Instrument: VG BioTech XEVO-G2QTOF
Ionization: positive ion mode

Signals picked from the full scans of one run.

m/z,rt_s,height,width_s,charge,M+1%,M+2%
117.016,65,1.3e2,4,-,-,-
369.006,65,1.1e2,9,-,-,-
159.943,66,3.3e2,6,-,-,-
150.979,66,2.5e2,6,-,-,-
189.956,66,2.2e2,9,-,-,-
131.034,66,2.2e2,7,-,-,-
289.969,66,1.4e2,4,-,-,-
232.971,66,1.2e2,5,-,-,-
150.077,66,1.5e2,4,-,-,-
234.950,66,1.5e2,9,-,-,-
230.947,66,1.4e2,4,-,-,-
147.931,66,1.3e2,5,-,-,-
333.972,66,1.3e2,6,-,-,-
293.017,66,1.1e2,3,-,-,-
177.956,67,3.5e2,7,-,-,-
259.962,67,3.4e2,12,-,-,-
215.972,67,3.4e2,3,-,-,-
172.975,67,2.2e2,3,-,-,-
393.983,67,3.4e2,8,-,-,-
159.946,67,3.2e2,5,-,-,-
188.947,67,1.6e2,4,-,-,-
177.953,68,3.2e2,7,-,-,-
172.060,68,2.2e2,4,-,-,-
309.099,68,2.1e2,4,-,-,-
203.956,68,1.9e2,4,-,-,-
163.941,68,1.2e2,6,-,-,-
394.988,68,2.1e2,3,-,-,-
230.984,68,1.5e2,5,-,-,-
139.038,70,1.6e2,5,-,-,-
335.968,70,1.2e2,5,-,-,-
133.034,70,1.1e2,4,-,-,-
101.026,70,1.9e2,3,-,-,-
259.954,71,1.2e2,4,-,-,-
335.978,71,3.2e2,1,-,-,-
286.915,71,2.8e2,1,-,-,-
277.965,71,1.9e2,2,-,-,-
259.966,71,1.9e2,2,-,-,-
159.969,71,1.5e2,5,-,-,-
179.937,71,1.4e2,3,-,-,-
215.915,71,1.3e2,2,-,-,-
158.015,71,1.1e2,1,-,-,-
210.925,71,3.8e2,4,-,-,-
72.080,71,2.5e2,6,-,-,-
396.032,71,1.4e2,2,-,-,-
111.011,71,1.2e2,2,-,-,-
277.975,71,2.5e2,1,-,-,-
223.064,71,1.4e2,2,-,-,-
619.966,71,1.2e2,4,-,-,-
186.958,72,1.3e2,6,-,-,-
131.032,72,2.5e2,3,-,-,-
113.960,72,1.3e2,2,-,-,-
174.075,73,4.0e2,4,-,-,-
335.972,73,2.3e2,1,-,-,-
118.943,73,2.2e2,4,-,-,-
286.922,73,2.1e2,2,-,-,-
135.945,73,1.8e2,2,-,-,-
160.062,73,1.1e2,2,-,-,-
267.874,73,1.1e2,3,-,-,-
128.071,73,2.2e2,2,-,-,-
381.069,73,1.8e2,3,-,-,-
96.961,73,1.6e2,10,-,-,-
117.934,73,1.2e2,4,-,-,-
127.038,73,3.3e2,3,-,-,-
335.983,73,3.1e2,3,-,-,-
193.929,73,2.6e2,3,-,-,-
277.035,73,1.8e2,2,-,-,-
172.978,73,1.8e2,6,-,-,-
257.882,73,1.4e2,3,-,-,-
177.955,73,1.3e2,3,-,-,-
124.039,74,3.6e2,4,-,-,-
256.083,74,3.6e2,4,-,-,-
217.950,74,1.9e2,3,-,-,-
379.966,74,1.5e2,3,-,-,-
284.137,74,1.2e2,5,-,-,-
186.951,74,1.2e2,4,-,-,-
207.049,74,1.6e2,2,-,-,-
135.949,74,1.2e2,3,-,-,-
275.991,74,1.2e2,5,-,-,-
281.048,74,1.1e2,2,-,-,-
161.962,75,2.1e2,10,-,-,-
187.001,75,1.7e2,6,-,-,-
259.956,75,1.7e2,3,-,-,-
285.917,75,1.5e2,3,-,-,-
114.966,75,1.5e2,3,-,-,-
172.064,75,1.2e2,2,-,-,-
149.959,75,1.1e2,2,-,-,-
161.043,75,2.5e2,2,-,-,-
143.950,75,2.4e2,9,-,-,-
210.920,75,1.5e2,8,-,-,-
381.085,75,1.2e2,6,-,-,-
186.117,75,1.2e2,2,-,-,-
203.054,75,1.1e2,4,-,-,-
277.030,76,2.8e2,2,-,-,-
171.027,76,1.9e2,7,-,-,-
451.995,76,1.7e2,6,-,-,-
241.973,76,1.3e2,3,-,-,-
452.998,76,1.2e2,6,-,-,-
392.974,76,1.2e2,9,-,-,-
101.024,76,1.9e2,5,-,-,-
143.958,76,1.7e2,4,-,-,-
246.954,77,2.0e2,2,-,-,-
346.872,77,1.2e2,6,-,-,-
160.097,77,1.8e2,4,-,-,-
303.981,77,1.4e2,4,-,-,-
172.060,77,1.2e2,5,-,-,-
104.052,79,1.9e2,6,-,-,-
193.032,79,1.8e2,6,-,-,-
97.968,79,1.4e2,12,-,-,-
299.931,80,2.9e2,8,-,-,-
245.940,80,1.4e2,7,-,-,-
242.981,81,3.5e2,11,-,-,-
187.940,81,2.9e2,14,-,-,-
336.950,81,2.4e2,6,-,-,-
348.059,81,1.3e2,11,-,-,-
439.967,82,1.2e2,8,-,-,-
176.090,82,1.2e2,12,-,-,-
299.935,83,2.2e2,8,-,-,-
140.997,83,1.6e2,23,-,-,-
440.979,83,1.5e2,6,-,-,-
287.958,83,1.3e2,6,-,-,-
131.022,83,1.2e2,8,-,-,-
180.049,84,3.5e2,7,-,-,-
251.071,84,2.6e2,10,-,-,-
347.979,84,2.5e2,4,-,-,-
143.954,84,2.4e2,10,-,-,-
553.024,84,2.0e2,5,-,-,-
381.078,84,1.5e2,3,-,-,-
219.969,85,1.5e2,15,-,-,-
140.991,85,1.3e2,10,-,-,-
289.981,87,2.2e2,11,-,-,-
264.956,87,2.0e2,8,-,-,-
343.925,87,2.0e2,15,-,-,-
191.970,87,1.4e2,14,-,-,-
120.067,87,1.4e2,7,-,-,-
261.961,87,1.3e2,7,-,-,-
292.962,87,1.2e2,11,-,-,-
245.946,88,2.6e2,20,-,-,-
158.010,88,2.0e2,13,-,-,-
780.887,88,1.3e2,7,-,-,-
303.990,88,1.2e2,5,-,-,-
492.899,89,2.5e2,5,-,-,-
435.971,89,2.4e2,9,-,-,-
682.913,89,2.4e2,8,-,-,-
277.032,89,2.2e2,5,-,-,-
69.000,89,1.6e2,8,-,-,-
446.900,89,1.2e2,7,-,-,-
264.967,89,1.1e2,15,-,-,-
407.035,90,2.2e2,15,-,-,-
431.936,90,1.4e2,5,-,-,-
137.059,90,1.2e2,6,-,-,-
442.980,90,1.2e2,8,-,-,-
68.997,91,3.5e2,11,-,-,-
407.025,91,2.6e2,13,-,-,-
189.043,91,2.3e2,15,-,-,-
409.019,91,3.5e2,8,-,-,-
187.986,91,2.5e2,8,-,-,-
172.011,91,1.5e2,8,-,-,-
440.985,92,3.5e2,9,-,-,-
210.060,92,1.8e2,14,-,-,-
409.007,92,1.7e2,11,-,-,-
369.926,92,1.5e2,11,-,-,-
188.092,92,1.3e2,8,-,-,-
287.953,92,1.2e2,6,-,-,-
172.059,95,2.5e2,8,-,-,-
219.967,95,1.5e2,7,-,-,-
428.039,95,1.3e2,7,-,-,-
160.108,95,1.1e2,7,-,-,-
148.057,96,2.3e2,13,-,-,-
165.053,96,1.9e2,6,-,-,-
144.065,96,1.2e2,10,-,-,-
287.976,97,2.5e2,5,-,-,-
343.912,97,2.3e2,8,-,-,-
264.961,97,1.9e2,10,-,-,-
117.934,97,1.3e2,6,-,-,-
143.962,97,1.1e2,10,-,-,-
123.054,97,1.8e2,6,-,-,-
160.100,97,1.7e2,4,-,-,-
131.053,97,1.3e2,8,-,-,-
182.985,98,2.2e2,6,-,-,-
114.971,98,1.5e2,3,-,-,-
159.963,98,1.2e2,7,-,-,-
245.947,98,1.4e2,5,-,-,-
332.568,98,1.3e2,2,-,-,-
289.974,98,1.1e2,1,-,-,-
264.967,98,1.5e2,3,-,-,-
159.970,99,1.7e2,3,-,-,-
193.932,99,1.4e2,4,-,-,-
184.979,99,1.2e2,3,-,-,-
163.941,99,1.2e2,4,-,-,-
114.055,99,1.5e2,8,-,-,-
187.940,100,2.4e2,2,-,-,-
96.961,100,1.6e2,2,-,-,-
130.023,100,1.4e2,3,-,-,-
120.066,100,1.2e2,4,-,-,-
223.066,100,1.2e2,16,-,-,-
344.924,100,2.1e2,2,-,-,-
343.915,100,1.9e2,5,-,-,-
179.047,100,1.6e2,2,-,-,-
130.007,100,1.2e2,10,-,-,-
172.062,100,3.8e2,8,-,-,-
135.945,100,2.5e2,7,-,-,-
143.962,100,1.3e2,8,-,-,-
143.958,101,2.0e2,5,-,-,-
118.943,101,1.7e2,3,-,-,-
184.989,101,1.3e2,4,-,-,-
161.962,101,1.2e2,8,-,-,-
205.951,101,1.1e2,6,-,-,-
182.964,101,1.1e2,3,-,-,-
154.969,103,1.4e2,4,-,-,-
143.036,103,1.4e2,5,-,-,-
102.055,103,1.4e2,11,-,-,-
182.989,103,1.6e2,5,-,-,-
437.961,104,1.8e2,1,-,-,-
204.957,104,1.3e2,2,-,-,-
428.036,104,1.5e2,4,-,-,-
179.050,104,1.4e2,4,-,-,-
171.151,104,1.2e2,2,-,-,-
438.984,105,1.3e2,2,-,-,-
182.985,105,2.4e2,8,-,-,-
227.101,105,1.6e2,5,-,-,-
189.957,106,2.8e2,5,-,-,-
332.134,106,1.3e2,3,-,-,-
664.125,106,1.2e2,2,-,-,-
142.961,106,1.1e2,7,-,-,-
291.949,106,2.7e2,2,-,-,-
123.044,106,2.0e2,3,-,-,-
247.130,106,1.6e2,5,-,-,-
217.949,106,1.2e2,6,-,-,-
221.093,107,1.8e2,4,-,-,-
184.984,107,1.7e2,8,-,-,-
73.030,107,1.4e2,3,-,-,-
335.948,107,1.3e2,10,-,-,-
186.993,107,1.2e2,4,-,-,-
213.976,108,2.1e2,2,-,-,-
156.967,108,1.9e2,3,-,-,-
154.993,108,1.8e2,8,-,-,-
122.070,108,1.9e2,3,-,-,-
176.090,108,1.2e2,4,-,-,-
169.975,109,2.9e2,5,-,-,-
111.011,109,2.4e2,4,-,-,-
221.090,109,1.8e2,5,-,-,-
114.970,109,1.7e2,17,-,-,-
153.126,109,1.4e2,7,-,-,-
393.985,109,1.7e2,6,-,-,-
98.983,110,2.2e2,5,-,-,-
111.984,110,1.1e2,5,-,-,-
210.930,110,1.8e2,4,-,-,-
123.056,110,1.2e2,3,-,-,-
171.992,112,2.2e2,6,-,-,-
154.989,112,1.8e2,9,-,-,-
130.031,112,1.5e2,3,-,-,-
138.057,112,1.2e2,1,-,-,-
186.959,113,3.4e2,7,-,-,-
241.156,114,3.9e2,4,-,-,-
111.981,114,1.2e2,3,-,-,-
242.982,115,2.9e2,10,-,-,-
98.983,115,2.5e2,4,-,-,-
200.163,116,3.2e2,3,-,-,-
98.986,116,2.2e2,3,-,-,-
96.961,116,1.9e2,5,-,-,-
156.967,116,2.0e2,3,-,-,-
148.061,116,1.8e2,3,-,-,-
137.047,116,1.6e2,1,-,-,-
269.152,116,1.2e2,2,-,-,-
263.963,116,2.4e2,2,-,-,-
202.177,116,1.5e2,2,-,-,-
153.124,116,1.2e2,1,-,-,-
184.976,116,1.2e2,3,-,-,-
200.166,117,3.3e2,2,-,-,-
335.940,117,2.2e2,3,-,-,-
292.050,117,1.3e2,3,-,-,-
308.090,117,3.7e2,10,-,-,-
169.980,117,3.2e2,1,-,-,-
184.983,117,1.5e2,3,-,-,-
148.057,117,1.9e2,9,-,-,-
176.035,117,1.6e2,2,-,-,-
147.026,117,2.2e2,1,-,-,-
199.988,117,2.0e2,1,-,-,-
159.966,117,1.8e2,2,-,-,-
335.947,117,1.8e2,2,-,-,-
308.093,117,2.8e2,5,-,-,-
111.008,117,2.0e2,2,-,-,-
287.980,117,1.5e2,2,-,-,-
263.956,118,1.5e2,2,-,-,-
188.099,118,1.3e2,3,-,-,-
229.156,118,1.2e2,4,-,-,-
127.036,118,2.3e2,2,-,-,-
184.988,118,2.0e2,2,-,-,-
335.936,118,2.0e2,2,-,-,-
151.037,118,1.8e2,4,-,-,-
188.958,119,1.4e2,5,-,-,-
171.992,119,3.0e2,5,-,-,-
154.988,119,1.8e2,3,-,-,-
113.059,119,1.7e2,1,-,-,-
181.978,119,1.1e2,4,-,-,-
111.017,119,2.2e2,4,-,-,-
182.964,119,1.4e2,5,-,-,-
166.081,119,3.1e2,3,-,-,-
307.080,119,2.0e2,6,-,-,-
186.979,121,1.1e2,3,-,-,-
171.996,121,2.5e2,6,-,-,-
188.091,121,1.9e2,7,-,-,-
175.085,121,1.8e2,3,-,-,-
130.008,121,1.8e2,5,-,-,-
156.966,121,1.8e2,1,-,-,-
221.092,122,2.6e2,1,-,-,-
147.929,122,2.5e2,1,-,-,-
110.021,122,2.0e2,2,-,-,-
184.981,122,2.4e2,4,-,-,-
145.932,122,1.6e2,2,-,-,-
203.082,122,2.4e2,2,-,-,-
292.051,122,1.1e2,3,-,-,-
147.030,122,1.8e2,8,-,-,-
187.000,122,1.1e2,2,-,-,-
353.133,123,1.9e2,2,-,-,-
308.099,123,1.7e2,4,-,-,-
159.964,123,1.5e2,4,-,-,-
476.131,123,1.3e2,3,-,-,-
182.958,123,1.2e2,6,-,-,-
210.926,123,1.1e2,2,-,-,-
153.043,123,2.0e2,2,-,-,-
201.959,123,1.4e2,4,-,-,-
96.961,123,1.7e2,2,-,-,-
111.006,123,1.5e2,1,-,-,-
306.099,124,3.2e2,3,-,-,-
125.063,124,1.8e2,2,-,-,-
148.059,124,1.4e2,7,-,-,-
112.016,124,1.2e2,3,-,-,-
166.088,124,3.7e2,4,-,-,-
476.116,124,1.6e2,3,-,-,-
89.506,124,1.1e2,6,-,-,-
158.003,124,3.2e2,12,-,-,-
303.086,124,1.6e2,1,-,-,-
145.051,124,1.3e2,3,-,-,-
193.926,124,1.1e2,2,-,-,-
303.081,125,2.0e2,1,-,-,-
149.933,125,1.4e2,4,-,-,-
292.057,125,1.4e2,3,-,-,-
147.931,125,2.2e2,1,-,-,-
292.038,125,1.4e2,1,-,-,-
307.087,126,2.5e2,4,-,-,-
242.985,126,2.4e2,2,-,-,-
210.073,126,3.8e2,3,-,-,-
539.134,126,2.9e2,1,-,-,-
263.958,126,1.8e2,4,-,-,-
538.112,126,3.2e2,2,-,-,-
168.106,126,2.0e2,2,-,-,-
169.966,126,1.9e2,2,-,-,-
153.126,126,1.8e2,2,-,-,-
182.962,126,2.4e2,2,-,-,-
157.013,127,2.0e2,2,-,-,-
156.967,127,1.8e2,3,-,-,-
110.019,127,3.4e2,3,-,-,-
111.985,127,1.8e2,5,-,-,-
199.992,127,1.5e2,2,-,-,-
112.018,127,1.3e2,2,-,-,-
311.131,127,1.3e2,4,-,-,-
286.138,128,3.7e2,5,-,-,-
605.227,128,3.3e2,5,1,47,-
605.247,128,3.2e2,6,-,-,-
181.062,128,3.9e2,5,-,-,-
111.005,128,1.2e2,4,-,-,-
156.964,129,1.4e2,3,-,-,-
130.051,129,1.4e2,7,-,-,-
181.050,129,1.3e2,3,-,-,-
88.112,129,3.8e2,4,-,-,-
353.090,129,2.1e2,3,-,-,-
426.029,129,1.9e2,4,-,-,-
242.981,129,1.7e2,3,-,-,-
154.965,129,1.3e2,4,-,-,-
291.956,129,1.3e2,4,-,-,-
149.930,129,1.1e2,7,-,-,-
353.081,131,2.4e2,3,-,-,-
147.027,131,2.0e2,3,-,-,-
467.043,131,1.9e2,3,-,-,-
139.040,131,2.7e2,4,-,-,-
230.948,131,1.4e2,4,-,-,-
129.053,131,1.3e2,7,-,-,-
308.091,131,2.0e2,6,-,-,-
106.067,132,1.4e2,2,-,-,-
153.142,132,1.3e2,2,-,-,-
89.507,132,1.3e2,5,-,-,-
190.959,132,1.1e2,4,-,-,-
153.134,133,1.4e2,2,-,-,-
291.950,133,1.4e2,2,-,-,-
250.130,133,1.9e2,4,-,-,-
184.990,133,1.6e2,2,-,-,-
443.166,133,1.4e2,4,-,-,-
123.043,133,2.5e2,3,-,-,-
159.962,133,1.7e2,11,-,-,-
125.063,134,1.6e2,4,-,-,-
131.071,134,1.2e2,3,-,-,-
193.069,135,3.1e2,3,-,-,-
158.005,135,2.5e2,4,-,-,-
156.966,135,2.4e2,9,-,-,-
149.021,135,1.2e2,3,-,-,-
143.038,135,1.2e2,10,-,-,-
199.987,135,2.6e2,4,-,-,-
96.958,135,2.3e2,5,-,-,-
169.969,135,1.3e2,6,-,-,-
